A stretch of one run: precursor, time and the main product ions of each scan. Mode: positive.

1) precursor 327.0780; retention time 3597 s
MZ: 68.979 73.038 83.017 90.992 98.888 142.011 149.002 154.125 175.064 215.083 221.140 225.093 228.934 230.143 233.036 234.010 238.271 239.041 243.016 251.819 310.094
Abund: 3.8 4.1 2.3 11.6 22.9 2.1 4.3 3.1 2.8 2.5 75.6 35.4 4.8 2.1 2.2 8.2 7.4 100.0 2.8 2.9 2.4

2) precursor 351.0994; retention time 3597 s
MZ: 56.944 58.944 72.914 97.043 99.981 101.010 108.929 123.030 127.145 169.111 193.183 226.751 227.186 228.015 230.095 231.046 240.860 246.067 263.022 273.036 279.008 332.946
Abund: 15.9 5.8 5.4 9.2 9.0 100.0 7.9 9.0 6.8 5.7 10.9 4.9 6.1 40.0 8.8 27.7 6.7 7.3 7.3 9.1 4.9 11.3

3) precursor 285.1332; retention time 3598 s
MZ: 57.011 62.949 71.037 83.093 84.998 95.125 98.995 103.099 125.039 141.996 143.040 144.098 159.965 160.881 169.845 171.898 216.121 223.082 233.909 267.144 268.971 270.923
Abund: 60.2 37.8 17.6 24.7 25.7 23.9 69.6 19.1 30.8 36.6 40.1 23.4 77.9 15.2 20.9 16.0 32.2 17.7 17.2 16.2 100.0 40.3

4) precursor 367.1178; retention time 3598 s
MZ: 56.898 58.938 68.983 71.004 120.055 139.054 146.997 148.902 181.144 183.044 202.986 204.960 225.932 240.903 244.132 262.171 266.057 278.852 305.078 331.214 338.867 349.143
Abund: 42.8 74.3 22.1 23.0 16.0 15.8 17.3 14.1 16.2 19.1 21.1 15.5 60.1 14.2 100.0 33.8 29.6 15.2 18.9 18.1 19.2 46.2

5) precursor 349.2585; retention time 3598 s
MZ: 57.007 58.899 69.065 81.080 85.034 98.979 101.127 116.961 118.995 120.982 135.012 147.069 149.041 157.131 193.141 216.151 228.951 247.030 260.200 270.703 271.043 292.758
Abund: 8.2 13.5 6.8 6.7 5.0 18.0 4.4 7.4 7.7 8.3 5.7 100.0 22.8 12.7 6.5 5.4 60.4 12.2 9.2 5.0 4.3 4.4

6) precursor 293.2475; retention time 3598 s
MZ: 54.899 56.964 59.008 85.095 97.052 101.006 101.956 108.976 123.023 134.998 148.961 177.034 187.016 191.034 202.063 205.158 209.027 219.200 222.028 237.088 257.182 276.044
Abund: 3.6 12.6 20.8 6.4 4.3 100.0 5.8 4.8 16.2 3.1 21.1 3.8 5.7 4.1 3.2 4.9 4.8 3.9 5.5 5.9 4.2 7.5

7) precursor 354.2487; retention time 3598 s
MZ: 56.967 58.983 68.941 71.070 72.922 84.994 86.986 88.002 99.019 101.101 103.057 127.065 157.839 164.918 173.018 225.226 227.097 231.254 252.223 308.261 309.141 326.061
Abund: 11.4 83.2 9.9 13.5 11.2 14.1 100.0 11.8 16.2 19.2 38.6 6.7 7.5 8.0 9.8 6.5 7.7 6.5 8.0 11.8 10.7 7.1

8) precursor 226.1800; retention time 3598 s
MZ: 54.988 56.910 72.992 83.071 84.991 209.094
Abund: 100.0 2.8 20.3 47.0 2.7 5.8

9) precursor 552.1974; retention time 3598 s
MZ: 73.017 148.919 166.921 221.141 221.977 223.087 224.979 226.036 227.007 239.066 240.124 241.040 294.895 295.254 295.998 296.999 298.877 300.990 355.164 368.950 370.187 371.067
Abund: 10.7 23.6 25.0 69.7 25.3 53.9 35.4 20.1 30.3 100.0 48.0 86.5 12.9 18.9 11.9 36.5 33.8 41.8 17.5 15.3 14.7 61.0

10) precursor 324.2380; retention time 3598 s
MZ: 58.995 86.999 101.030 111.910 113.062 115.130 133.100 135.173 149.060 151.132 173.133 182.908 184.865 201.180 206.944 208.935 237.081 240.081 243.226 254.059 271.327 307.132
Abund: 100.0 28.2 68.6 19.1 16.2 82.9 26.8 13.9 40.8 13.5 17.5 22.4 12.9 16.8 14.0 13.1 21.3 32.8 40.7 13.7 13.6 26.0

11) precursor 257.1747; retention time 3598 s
MZ: 54.931 56.904 69.045 71.044 82.977 89.102 95.053 99.027 103.051 107.986 109.075 121.090 122.040 122.952 125.015 135.977 140.060 140.972 142.095 201.013 211.109 239.102
Abund: 17.4 100.0 19.8 33.0 27.4 21.3 24.0 21.6 17.3 84.6 37.5 25.6 41.2 21.0 26.0 39.1 17.6 18.0 41.3 26.9 27.7 43.2

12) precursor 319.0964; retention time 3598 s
MZ: 74.944 88.974 98.969 100.033 109.118 112.997 121.074 122.981 151.077 175.182 182.988 191.220 212.996 223.762 225.118 231.228 259.158 262.919 273.072 297.843 301.165 308.987
Abund: 6.4 8.0 100.0 9.1 5.2 25.4 37.3 6.8 5.0 4.9 6.8 6.5 9.4 5.0 31.5 6.5 4.9 6.0 9.8 4.9 9.5 14.6

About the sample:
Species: Homo sapiens
MS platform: Orbitrap Eclipse
Preparation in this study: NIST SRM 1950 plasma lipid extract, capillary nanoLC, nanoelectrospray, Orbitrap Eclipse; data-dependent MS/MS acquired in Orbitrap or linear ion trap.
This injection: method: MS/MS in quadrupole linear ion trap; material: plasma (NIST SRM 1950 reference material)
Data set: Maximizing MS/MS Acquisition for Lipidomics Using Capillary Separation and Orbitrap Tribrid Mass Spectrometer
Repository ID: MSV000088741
